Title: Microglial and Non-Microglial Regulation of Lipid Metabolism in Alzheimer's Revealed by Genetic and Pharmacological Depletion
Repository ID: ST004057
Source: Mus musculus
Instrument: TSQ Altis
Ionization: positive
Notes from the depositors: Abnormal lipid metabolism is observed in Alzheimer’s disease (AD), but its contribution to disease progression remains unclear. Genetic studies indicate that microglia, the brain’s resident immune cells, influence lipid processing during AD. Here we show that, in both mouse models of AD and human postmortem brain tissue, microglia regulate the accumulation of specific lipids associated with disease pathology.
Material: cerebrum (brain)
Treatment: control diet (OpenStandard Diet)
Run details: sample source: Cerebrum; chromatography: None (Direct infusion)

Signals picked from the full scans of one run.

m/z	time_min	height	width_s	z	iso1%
264.1	0.03	1.9e5	3	-	-
552.4	0.04	3.5e5	4	-	-
538.4	0.04	2.1e5	5	-	-
539.3	0.04	1.7e5	4	-	-
448.3	0.05	2.8e5	3	-	-
412.4	0.05	4.8e4	4	-	-
265.1	0.07	3.1e5	3	-	-
410.4	0.07	5.1e4	7	-	-
350.2	0.08	1.2e6	3	-	-
353.1	0.08	8.2e5	3	1	24
355.2	0.08	6.4e5	3	-	-
351.2	0.08	5.7e5	3	1	27
357.2	0.08	4.8e5	3	-	-
341.2	0.08	3.2e5	4	-	-
347.2	0.08	2.3e5	4	-	-
594.2	0.08	1.5e5	3	-	-
524.2	0.08	9.1e4	5	-	-
504.3	0.09	2.4e5	3	-	-
469.2	0.09	1.9e5	6	-	-
505.2	0.09	1.9e5	6	-	-
271.2	0.09	8.8e4	8	-	-
434.3	0.11	2.0e5	3	-	-
326.2	0.11	1.0e5	3	-	-
598.5	0.11	6.7e4	4	-	-
599.3	0.11	6.1e4	7	-	-
575.6	0.11	4.1e4	6	-	-
293.1	0.12	3.4e5	3	-	-
267.1	0.12	2.8e5	7	-	-
537.3	0.12	1.8e5	5	-	-
521.2	0.12	1.6e5	4	-	-
414.3	0.12	1.4e5	3	-	-
529.4	0.12	1.3e5	10	-	-
584.7	0.12	1.7e4	5	-	-
416.2	0.13	1.2e5	5	-	-
308.2	0.13	1.1e5	3	-	-
511.3	0.13	4.4e4	18	-	-
507.3	0.15	9.5e5	3	-	-
485.3	0.15	7.4e5	3	1	40
487.3	0.15	5.0e5	3	1	44
501.3	0.15	4.8e5	3	1	47
